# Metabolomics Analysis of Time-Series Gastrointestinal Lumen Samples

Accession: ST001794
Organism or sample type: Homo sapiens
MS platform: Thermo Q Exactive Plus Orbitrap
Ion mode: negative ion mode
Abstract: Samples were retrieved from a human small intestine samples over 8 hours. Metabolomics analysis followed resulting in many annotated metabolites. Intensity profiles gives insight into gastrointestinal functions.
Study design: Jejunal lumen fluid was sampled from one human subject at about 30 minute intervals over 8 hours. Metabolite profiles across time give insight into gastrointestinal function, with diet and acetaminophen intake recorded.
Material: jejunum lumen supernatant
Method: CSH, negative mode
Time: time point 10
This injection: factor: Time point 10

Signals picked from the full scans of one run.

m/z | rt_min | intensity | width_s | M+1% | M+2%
173.9560 | 5.23 | 2.8e5 | 26 | - | -
218.9623 | 5.23 | 1.1e5 | 17 | - | -
212.0204 | 5.23 | 1.0e6 | 6 | - | -
174.9522 | 5.23 | 8.1e5 | 14 | - | -
215.0033 | 5.23 | 3.5e5 | 16 | - | -
213.1352 | 5.23 | 1.6e5 | 4 | - | -
805.5775 | 5.24 | 1.3e5 | 5 | - | -
409.2434 | 5.25 | 1.4e5 | 4 | - | -
866.5895 | 5.25 | 1.1e5 | 3 | - | -
393.2944 | 5.26 | 2.2e5 | 10 | - | -
450.3131 | 5.26 | 1.6e5 | 5 | - | -
845.5982 | 5.26 | 1.2e5 | 3 | - | -
369.2392 | 5.27 | 7.3e5 | 16 | - | -
804.5745 | 5.27 | 2.7e5 | 5 | - | -
910.5771 | 5.27 | 1.6e5 | 4 | - | -
508.3733 | 5.27 | 1.5e5 | 4 | - | -
423.4194 | 5.28 | 4.4e5 | 5 | 31 | -
828.5744 | 5.28 | 4.3e5 | 4 | 57 | -
924.5927 | 5.28 | 3.7e5 | 4 | 66 | -
212.9266 | 5.28 | 2.4e5 | 4 | - | -
211.2258 | 5.28 | 2.4e5 | 4 | - | -
155.9454 | 5.28 | 2.2e5 | 12 | - | -
359.1517 | 5.28 | 1.5e5 | 3 | - | -
429.3721 | 5.28 | 1.5e5 | 2 | - | -
293.1747 | 5.28 | 6.9e5 | 5 | 18 | -
469.2641 | 5.28 | 3.1e5 | 15 | - | -
212.0958 | 5.28 | 2.9e5 | 35 | - | -
344.1342 | 5.28 | 2.6e5 | 6 | - | -
137.0259 | 5.28 | 2.4e5 | 5 | - | -
493.3572 | 5.28 | 1.9e5 | 4 | - | -
465.3236 | 5.28 | 1.4e5 | 2 | - | -
818.5442 | 5.28 | 1.1e5 | 3 | - | -
156.9957 | 5.28 | 1.1e5 | 8 | - | -
533.4045 | 5.28 | 1.1e5 | 4 | - | -
482.3316 | 5.29 | 3.7e5 | 14 | - | -
370.2427 | 5.29 | 2.3e5 | 7 | - | -
394.2615 | 5.29 | 1.8e5 | 7 | - | -
287.9933 | 5.29 | 1.7e5 | 5 | - | -
434.3371 | 5.29 | 1.4e5 | 2 | - | -
256.0817 | 5.29 | 1.1e5 | 3 | - | -
904.6171 | 5.30 | 2.7e5 | 5 | 66 | -
292.9448 | 5.30 | 1.4e5 | 4 | - | -
116.0238 | 5.30 | 1.1e5 | 2 | - | -
232.9781 | 5.30 | 2.2e5 | 15 | - | -
880.6055 | 5.30 | 1.7e5 | 3 | - | -
483.3256 | 5.31 | 4.5e5 | 14 | 34 | -
116.9269 | 5.31 | 1.2e5 | 7 | - | -
213.0884 | 5.32 | 1.7e5 | 8 | - | -
202.9860 | 5.33 | 2.0e5 | 20 | - | -
334.1055 | 5.33 | 1.2e5 | 4 | - | -
481.3288 | 5.33 | 1.2e6 | 14 | - | -
878.6014 | 5.33 | 8.2e5 | 5 | 57 | -
868.6047 | 5.33 | 3.9e5 | 3 | 45 | 13
445.2200 | 5.33 | 3.2e5 | 5 | - | -
508.3476 | 5.33 | 2.8e5 | 13 | 39 | -
439.2819 | 5.33 | 2.3e5 | 15 | - | -
288.9078 | 5.33 | 1.9e5 | 4 | - | -
212.0481 | 5.33 | 1.5e5 | 7 | - | -
830.5898 | 5.33 | 1.5e5 | 3 | - | -
558.4643 | 5.34 | 1.8e5 | 3 | - | -
310.9011 | 5.34 | 1.6e5 | 7 | - | -
233.9229 | 5.34 | 1.6e5 | 7 | - | -
332.2694 | 5.34 | 1.4e5 | 9 | - | -
447.2167 | 5.34 | 1.2e5 | 6 | - | -
175.9517 | 5.34 | 1.1e5 | 3 | - | -
234.9197 | 5.35 | 2.8e5 | 14 | - | -
159.9741 | 5.35 | 1.9e5 | 14 | - | -
297.9965 | 5.35 | 1.6e5 | 4 | - | -
268.9003 | 5.35 | 1.2e5 | 2 | - | -
778.5607 | 5.35 | 1.2e5 | 2 | - | -
286.9108 | 5.36 | 3.8e5 | 5 | - | -
176.9478 | 5.36 | 2.8e5 | 14 | - | -
588.4746 | 5.36 | 2.5e5 | 4 | 38 | -
212.0449 | 5.36 | 1.5e5 | 5 | - | -
212.0140 | 5.37 | 1.0e6 | 7 | 5 | -
116.9709 | 5.37 | 1.2e5 | 11 | - | -
418.9114 | 5.37 | 1.1e5 | 9 | - | -
798.6004 | 5.38 | 3.2e5 | 4 | 55 | -
423.4195 | 5.39 | 2.7e5 | 3 | - | -
305.0221 | 5.39 | 2.0e5 | 13 | - | -
284.9894 | 5.39 | 1.1e5 | 10 | - | -
404.8957 | 5.39 | 1.1e5 | 3 | - | -
381.3726 | 5.39 | 3.3e5 | 5 | 19 | -
284.2666 | 5.39 | 2.0e5 | 6 | - | -
230.0479 | 5.40 | 2.7e5 | 6 | - | -
211.2256 | 5.40 | 2.6e5 | 4 | - | -
577.4128 | 5.40 | 1.9e5 | 5 | - | -
212.0204 | 5.41 | 9.9e5 | 2 | 16 | -
344.1343 | 5.41 | 3.8e5 | 6 | - | -
291.0065 | 5.41 | 1.9e5 | 6 | - | -
299.0051 | 5.41 | 1.5e5 | 12 | - | -
286.1105 | 5.41 | 1.4e5 | 4 | - | -
352.2120 | 5.41 | 1.1e5 | 3 | - | -
449.3109 | 5.41 | 7.1e5 | 6 | 34 | -
298.1289 | 5.41 | 4.2e5 | 5 | - | -
316.1029 | 5.41 | 2.4e5 | 5 | - | -
904.6170 | 5.41 | 1.4e5 | 2 | - | -
533.4046 | 5.41 | 1.3e5 | 3 | - | -
379.2672 | 5.41 | 1.2e5 | 2 | - | -
126.3433 | 5.41 | 1.2e5 | 4 | - | -
269.0875 | 5.41 | 1.2e5 | 3 | - | -
336.9630 | 5.41 | 1.2e5 | 4 | - | -
126.9996 | 5.42 | 9.5e5 | 5 | - | -
433.3338 | 5.42 | 5.9e5 | 6 | 36 | -
419.3184 | 5.42 | 3.9e5 | 6 | 31 | -
314.9266 | 5.42 | 2.4e5 | 9 | - | -
862.6059 | 5.42 | 2.0e5 | 3 | 69 | -
254.9599 | 5.42 | 2.0e5 | 14 | - | -
256.0819 | 5.42 | 1.7e5 | 4 | - | -
396.9294 | 5.42 | 1.4e5 | 12 | - | -
672.4139 | 5.42 | 1.3e5 | 3 | - | -
515.4299 | 5.42 | 1.3e5 | 2 | - | -
290.1751 | 5.42 | 1.2e5 | 3 | - | -
559.4715 | 5.43 | 8.5e5 | 4 | 42 | 6
293.1748 | 5.43 | 8.4e5 | 5 | 18 | -
325.1831 | 5.43 | 2.2e5 | 15 | - | -
311.1675 | 5.43 | 2.2e5 | 15 | - | -
359.1521 | 5.43 | 2.0e5 | 4 | - | -
619.4599 | 5.43 | 1.5e5 | 4 | 35 | -
139.0054 | 5.43 | 6.2e5 | 11 | - | -
213.0888 | 5.43 | 1.8e5 | 5 | - | -
209.0033 | 5.43 | 1.3e5 | 11 | - | -
382.9142 | 5.43 | 1.1e5 | 8 | - | -
414.8860 | 5.43 | 1.1e5 | 9 | - | -
366.9921 | 5.43 | 1.1e5 | 2 | - | -
373.0091 | 5.44 | 1.5e5 | 12 | - | -
302.0874 | 5.44 | 1.2e5 | 4 | - | -
344.9292 | 5.45 | 1.3e5 | 6 | - | -
358.9940 | 5.45 | 1.2e5 | 9 | - | -
292.8905 | 5.46 | 1.8e5 | 4 | - | -
482.3315 | 5.46 | 2.6e5 | 6 | - | -
447.2169 | 5.47 | 1.3e5 | 5 | - | -
334.1056 | 5.47 | 1.3e5 | 5 | - | -
286.9108 | 5.48 | 3.6e5 | 4 | - | -
445.2201 | 5.48 | 2.4e5 | 5 | - | -
387.0249 | 5.48 | 1.2e5 | 7 | - | -
381.0081 | 5.48 | 1.1e5 | 1 | - | -
483.3257 | 5.48 | 2.9e5 | 5 | - | -
288.9078 | 5.48 | 1.8e5 | 3 | - | -
892.6073 | 5.48 | 1.2e5 | 3 | - | -
374.8933 | 5.48 | 1.2e5 | 2 | - | -
212.9261 | 5.49 | 2.7e5 | 5 | - | -
233.9230 | 5.49 | 2.0e5 | 4 | - | -
439.2821 | 5.49 | 2.0e5 | 5 | - | -
212.1058 | 5.49 | 1.1e5 | 4 | - | -
508.3477 | 5.50 | 1.5e5 | 5 | - | -
115.9191 | 5.50 | 1.1e5 | 9 | - | -
214.0801 | 5.51 | 9.2e5 | 10 | 8 | -
1173.7581 | 5.51 | 2.6e5 | 3 | 70 | -
874.5771 | 5.51 | 1.4e5 | 2 | - | -
212.0443 | 5.51 | 1.3e5 | 3 | - | -
213.0164 | 5.51 | 1.2e5 | 10 | - | -
792.5741 | 5.51 | 9.6e5 | 4 | 49 | 16
463.3753 | 5.51 | 4.4e5 | 3 | - | -
477.3599 | 5.51 | 3.8e5 | 4 | - | -
536.3940 | 5.51 | 3.8e5 | 2 | - | -
778.5585 | 5.51 | 1.9e5 | 3 | - | -
561.4507 | 5.51 | 1.5e5 | 3 | - | -
370.2424 | 5.51 | 1.4e5 | 6 | - | -
1175.7732 | 5.52 | 8.8e5 | 4 | 69 | 25
118.3494 | 5.52 | 7.8e5 | 4 | - | -
947.8043 | 5.52 | 6.2e5 | 3 | 77 | -
855.7794 | 5.52 | 2.6e5 | 2 | - | -
135.0342 | 5.52 | 2.6e5 | 10 | - | -
148.1116 | 5.52 | 1.8e5 | 3 | - | -
673.5031 | 5.52 | 1.5e5 | 3 | - | -
163.1113 | 5.53 | 2.7e5 | 14 | - | -
304.2116 | 5.53 | 1.8e5 | 2 | - | -
212.0142 | 5.53 | 1.2e6 | 4 | - | -
533.4201 | 5.53 | 8.7e5 | 4 | 41 | -
516.4037 | 5.53 | 3.9e5 | 3 | 15 | -
212.0995 | 5.53 | 2.7e5 | 10 | - | -
118.3520 | 5.54 | 4.2e5 | 4 | - | -
479.3558 | 5.54 | 3.5e5 | 4 | - | -
118.6002 | 5.54 | 2.6e5 | 4 | - | -
968.5794 | 5.54 | 1.8e5 | 3 | - | -
118.6028 | 5.54 | 1.6e5 | 4 | - | -
508.3735 | 5.54 | 1.3e5 | 4 | - | -
159.1012 | 5.56 | 1.2e5 | 7 | - | -
449.3107 | 5.56 | 6.6e5 | 9 | 33 | -
171.1376 | 5.56 | 1.9e5 | 8 | - | -
173.1168 | 5.56 | 1.1e5 | 6 | - | -
293.1747 | 5.57 | 9.1e5 | 8 | - | -
358.1500 | 5.57 | 8.6e5 | 9 | 23 | -
900.5929 | 5.57 | 7.4e5 | 7 | 55 | -
886.5766 | 5.57 | 3.0e5 | 7 | - | -
287.9932 | 5.57 | 1.9e5 | 10 | - | -
256.0819 | 5.57 | 1.8e5 | 7 | - | -
288.0298 | 5.57 | 1.6e5 | 4 | - | -
982.5959 | 5.57 | 1.5e5 | 5 | 37 | -
204.6474 | 5.57 | 1.5e5 | 5 | - | -
1578.1634 | 5.57 | 1.4e5 | 4 | 41 | -
794.5451 | 5.57 | 1.4e5 | 5 | - | -
212.0375 | 5.57 | 1.2e5 | 2 | - | -
302.0875 | 5.57 | 1.2e5 | 8 | - | -
230.0478 | 5.58 | 2.7e5 | 9 | - | -
226.0896 | 5.58 | 1.7e5 | 11 | - | -
236.9703 | 5.58 | 1.4e5 | 8 | - | -
126.0908 | 5.58 | 1.3e5 | 6 | - | -
344.1343 | 5.58 | 3.7e5 | 8 | - | -
316.1030 | 5.58 | 2.4e5 | 8 | - | -
199.1692 | 5.58 | 1.6e5 | 6 | - | -
143.0697 | 5.58 | 1.1e5 | 5 | - | -
143.1061 | 5.59 | 3.8e5 | 16 | - | -
892.6163 | 5.59 | 3.2e5 | 4 | 52 | -
157.0854 | 5.59 | 1.5e5 | 5 | - | -
300.1254 | 5.59 | 1.1e5 | 4 | - | -
212.0516 | 5.60 | 2.9e5 | 19 | - | -
493.3566 | 5.60 | 1.6e5 | 6 | - | -
269.0874 | 5.60 | 1.4e5 | 6 | - | -
383.1734 | 5.60 | 1.3e5 | 2 | - | -
186.1123 | 5.60 | 1.2e5 | 3 | - | -
294.1782 | 5.61 | 2.2e5 | 8 | - | -
602.5030 | 5.62 | 2.3e5 | 5 | - | -
137.0258 | 5.62 | 2.3e5 | 2 | - | -
887.5801 | 5.62 | 1.7e5 | 6 | - | -
227.2006 | 5.62 | 1.6e5 | 3 | - | -
213.1333 | 5.62 | 1.6e5 | 9 | - | -
331.2661 | 5.62 | 5.8e5 | 17 | - | -
139.0054 | 5.62 | 5.8e5 | 10 | - | -
434.3370 | 5.62 | 1.4e5 | 8 | - | -
218.9623 | 5.62 | 1.2e5 | 11 | - | -
619.4600 | 5.62 | 1.1e5 | 6 | - | -
469.2641 | 5.63 | 3.6e5 | 11 | 32 | -
403.3051 | 5.63 | 1.2e5 | 3 | - | -
405.2667 | 5.63 | 1.2e5 | 4 | - | -
868.6050 | 5.64 | 7.4e5 | 4 | 45 | 8
262.0200 | 5.64 | 2.7e5 | 21 | - | -
409.2432 | 5.64 | 1.6e5 | 7 | - | -
135.0343 | 5.65 | 2.1e5 | 5 | - | -
332.2694 | 5.65 | 1.3e5 | 7 | - | -
212.0410 | 5.65 | 1.2e5 | 4 | - | -
264.0156 | 5.65 | 1.2e5 | 3 | - | -
232.9781 | 5.65 | 2.5e5 | 6 | - | -
815.5424 | 5.65 | 1.5e5 | 2 | 65 | -
135.0342 | 5.66 | 3.1e5 | 8 | - | -
155.9454 | 5.66 | 2.1e5 | 16 | - | -
126.9996 | 5.67 | 8.8e5 | 17 | - | -
596.5243 | 5.67 | 5.9e5 | 4 | 45 | -
561.4870 | 5.67 | 5.2e5 | 5 | 42 | -
574.4761 | 5.67 | 5.1e5 | 4 | 40 | -
599.4987 | 5.67 | 2.7e5 | 4 | - | -
582.5086 | 5.67 | 2.3e5 | 3 | 41 | -
212.0481 | 5.67 | 2.2e5 | 4 | - | -
394.2616 | 5.67 | 2.1e5 | 10 | - | -
924.6434 | 5.67 | 1.8e5 | 4 | 62 | -
212.1024 | 5.67 | 1.3e5 | 4 | - | -
812.6156 | 5.67 | 1.3e5 | 3 | - | -
830.5897 | 5.68 | 2.3e5 | 6 | - | -
213.0198 | 5.68 | 1.7e5 | 19 | - | -
926.6083 | 5.68 | 1.4e5 | 5 | 80 | -
368.2458 | 5.68 | 4.8e5 | 12 | - | -
370.2425 | 5.68 | 2.1e5 | 9 | - | -
220.0189 | 5.68 | 1.8e5 | 10 | - | -
573.4832 | 5.69 | 5.9e5 | 4 | - | -
325.1831 | 5.69 | 2.7e5 | 8 | - | -
508.3477 | 5.69 | 2.1e5 | 7 | - | -
118.0282 | 5.69 | 1.7e5 | 12 | - | -
310.9010 | 5.69 | 1.6e5 | 19 | - | -
877.6256 | 5.69 | 1.5e5 | 3 | - | -
213.1361 | 5.69 | 1.4e5 | 3 | - | -
484.3291 | 5.69 | 1.3e5 | 3 | - | -
600.5016 | 5.69 | 1.2e5 | 4 | - | -
292.9449 | 5.69 | 1.2e5 | 3 | - | -
370.8676 | 5.70 | 1.1e5 | 3 | - | -
214.0800 | 5.70 | 9.2e5 | 6 | 11 | -
176.9479 | 5.70 | 3.7e5 | 14 | - | -
234.9196 | 5.70 | 2.6e5 | 22 | - | -
369.2393 | 5.71 | 7.7e5 | 23 | - | -
174.9522 | 5.71 | 7.0e5 | 26 | - | -
481.3288 | 5.71 | 5.9e5 | 13 | 35 | 34
286.9108 | 5.71 | 4.0e5 | 21 | - | -
210.9304 | 5.71 | 3.8e5 | 22 | - | -
445.2200 | 5.71 | 3.2e5 | 21 | - | -
876.6218 | 5.71 | 2.3e5 | 4 | - | -
212.0994 | 5.71 | 2.1e5 | 4 | - | -
297.9965 | 5.71 | 1.8e5 | 14 | - | -
806.5902 | 5.71 | 1.8e5 | 4 | - | -
366.9922 | 5.71 | 1.2e5 | 4 | - | -
831.5931 | 5.71 | 1.1e5 | 4 | - | -
201.0241 | 5.71 | 1.1e5 | 3 | - | -
208.9335 | 5.72 | 7.2e5 | 22 | - | -
156.9419 | 5.72 | 2.2e5 | 10 | - | -
439.2821 | 5.72 | 2.2e5 | 11 | - | -
135.0341 | 5.72 | 2.5e5 | 14 | - | -
116.9708 | 5.73 | 1.1e5 | 3 | - | -
288.9077 | 5.76 | 2.4e5 | 21 | - | -
212.0143 | 5.78 | 1.1e6 | 4 | - | -
126.9996 | 5.78 | 9.0e5 | 3 | - | -
598.4956 | 5.79 | 2.8e5 | 4 | 50 | 18
126.9997 | 5.81 | 9.7e5 | 4 | - | -
600.3187 | 5.81 | 5.5e5 | 4 | - | -
601.3137 | 5.81 | 5.4e5 | 4 | - | -
675.4748 | 5.81 | 1.2e5 | 2 | - | -
212.0201 | 5.82 | 9.9e5 | 4 | - | -
212.9261 | 5.82 | 3.1e5 | 11 | - | -
211.2254 | 5.82 | 2.7e5 | 1 | - | -
599.3165 | 5.83 | 1.2e6 | 4 | - | -
602.3162 | 5.83 | 2.5e5 | 4 | - | -
344.9292 | 5.83 | 1.4e5 | 3 | - | -
626.3355 | 5.83 | 1.4e5 | 4 | 41 | -
847.4839 | 5.84 | 1.2e5 | 2 | - | -
292.8904 | 5.84 | 2.0e5 | 19 | - | -
561.4870 | 5.85 | 3.9e5 | 5 | 46 | -
212.0474 | 5.86 | 2.3e5 | 11 | - | -
616.5060 | 5.86 | 1.4e5 | 4 | - | -
418.9115 | 5.86 | 1.2e5 | 12 | - | -
212.0992 | 5.87 | 1.9e5 | 7 | - | -
483.3262 | 5.88 | 1.7e5 | 9 | - | -
116.9269 | 5.88 | 1.2e5 | 4 | - | -
139.0054 | 5.89 | 5.3e5 | 4 | - | -
493.3714 | 5.89 | 1.8e5 | 3 | 30 | -
699.5183 | 5.89 | 1.1e5 | 3 | - | -
491.3757 | 5.90 | 2.6e5 | 4 | - | -
463.3754 | 5.90 | 1.4e5 | 3 | - | -
214.0802 | 5.91 | 9.7e5 | 4 | - | -
870.6210 | 5.91 | 7.0e5 | 3 | 40 | 17
574.4957 | 5.91 | 3.5e5 | 3 | 30 | 15
477.3911 | 5.91 | 3.4e5 | 4 | - | -
571.4959 | 5.91 | 2.5e5 | 3 | 24 | 44
832.6058 | 5.91 | 2.3e5 | 6 | 52 | -
595.5403 | 5.91 | 2.3e5 | 3 | - | -
482.3317 | 5.91 | 1.8e5 | 6 | - | -
233.9230 | 5.91 | 1.6e5 | 20 | - | -
492.3788 | 5.91 | 1.4e5 | 2 | - | -
213.1326 | 5.92 | 1.6e5 | 15 | - | -
334.1056 | 5.92 | 1.3e5 | 3 | - | -
446.2224 | 5.92 | 1.1e5 | 4 | - | -
139.0053 | 5.92 | 3.4e5 | 2 | - | -
447.2168 | 5.92 | 1.6e5 | 5 | - | -
212.1348 | 5.93 | 3.6e5 | 2 | - | -
126.9997 | 5.94 | 8.7e5 | 3 | - | -
651.4748 | 5.96 | 3.1e5 | 3 | 62 | 18
135.0342 | 5.96 | 2.5e5 | 5 | - | -
826.6320 | 5.96 | 2.4e5 | 3 | 39 | -
890.6376 | 5.96 | 2.3e5 | 3 | 67 | -
358.9448 | 5.98 | 1.3e5 | 4 | - | -
139.0054 | 5.99 | 4.4e5 | 6 | - | -
211.2253 | 6.00 | 1.5e5 | 1 | - | -
212.1275 | 6.01 | 1.1e6 | 4 | - | -
449.3109 | 6.01 | 4.2e5 | 6 | - | -
383.1734 | 6.01 | 1.3e5 | 4 | - | -
434.3368 | 6.01 | 1.2e5 | 6 | - | -
126.9996 | 6.02 | 1.0e6 | 8 | - | -
675.5186 | 6.02 | 8.9e5 | 6 | 44 | -
710.5018 | 6.02 | 3.0e5 | 5 | 62 | -
211.2270 | 6.02 | 2.7e5 | 1 | - | -
212.9256 | 6.02 | 2.7e5 | 4 | - | -
152.6348 | 6.02 | 2.4e5 | 3 | - | -
298.1290 | 6.02 | 2.3e5 | 5 | - | -
624.5191 | 6.02 | 2.2e5 | 3 | - | -
634.5509 | 6.02 | 2.1e5 | 3 | - | -
830.6343 | 6.02 | 1.7e5 | 4 | - | -
284.2666 | 6.02 | 1.7e5 | 6 | - | -
806.5889 | 6.02 | 1.6e5 | 3 | - | -
146.6238 | 6.02 | 1.6e5 | 4 | - | -
831.6377 | 6.02 | 1.5e5 | 3 | - | -
344.9292 | 6.02 | 1.5e5 | 7 | - | -
330.9987 | 6.02 | 1.4e5 | 3 | - | -
152.6386 | 6.02 | 1.3e5 | 3 | - | -
692.5414 | 6.02 | 1.2e5 | 2 | - | -
491.3578 | 6.02 | 9.3e5 | 6 | - | -
593.5243 | 6.02 | 3.4e5 | 4 | 41 | -
507.3736 | 6.02 | 2.5e5 | 5 | - | -
316.1029 | 6.02 | 2.0e5 | 3 | - | -
465.4660 | 6.02 | 1.8e5 | 8 | - | -
910.5107 | 6.02 | 1.3e5 | 4 | - | -
393.2832 | 6.03 | 2.6e5 | 14 | 19 | -
661.5028 | 6.03 | 2.2e5 | 4 | - | -
213.1355 | 6.03 | 1.6e5 | 6 | - | -
770.6132 | 6.03 | 1.4e5 | 4 | - | -
304.2145 | 6.03 | 1.3e5 | 3 | - | -
135.0342 | 6.04 | 2.4e5 | 5 | - | -
230.0479 | 6.04 | 1.6e5 | 8 | - | -
420.3218 | 6.04 | 1.1e5 | 5 | - | -
492.3606 | 6.04 | 3.1e5 | 5 | - | -
143.1062 | 6.04 | 2.9e5 | 22 | - | -
344.1342 | 6.04 | 2.4e5 | 6 | - | -
359.1522 | 6.04 | 1.3e5 | 4 | - | -
450.3135 | 6.04 | 1.2e5 | 7 | - | -
212.0144 | 6.05 | 1.1e6 | 4 | - | -
577.4126 | 6.05 | 1.5e5 | 6 | - | -
227.2006 | 6.05 | 1.4e5 | 6 | - | -
212.1341 | 6.06 | 5.8e5 | 2 | - | -
140.9842 | 6.06 | 1.1e5 | 6 | - | -
387.0249 | 6.08 | 1.5e5 | 2 | - | -
212.1078 | 6.08 | 1.2e5 | 4 | - | -
292.9450 | 6.09 | 1.1e5 | 3 | - | -
139.0054 | 6.10 | 4.2e5 | 10 | - | -
806.5901 | 6.10 | 1.5e5 | 3 | 31 | -
501.4299 | 6.10 | 2.8e5 | 4 | 35 | -
213.0190 | 6.10 | 1.4e5 | 13 | - | -
210.9304 | 6.11 | 3.4e5 | 48 | - | -
838.4787 | 6.12 | 1.3e5 | 3 | - | -
212.1027 | 6.13 | 1.2e5 | 4 | - | -
212.0482 | 6.14 | 1.9e5 | 5 | - | -
725.5348 | 6.14 | 1.6e5 | 3 | - | -
211.2248 | 6.14 | 2.4e5 | 7 | - | -
116.9709 | 6.14 | 1.6e5 | 6 | - | -
126.9997 | 6.15 | 9.6e5 | 4 | - | -
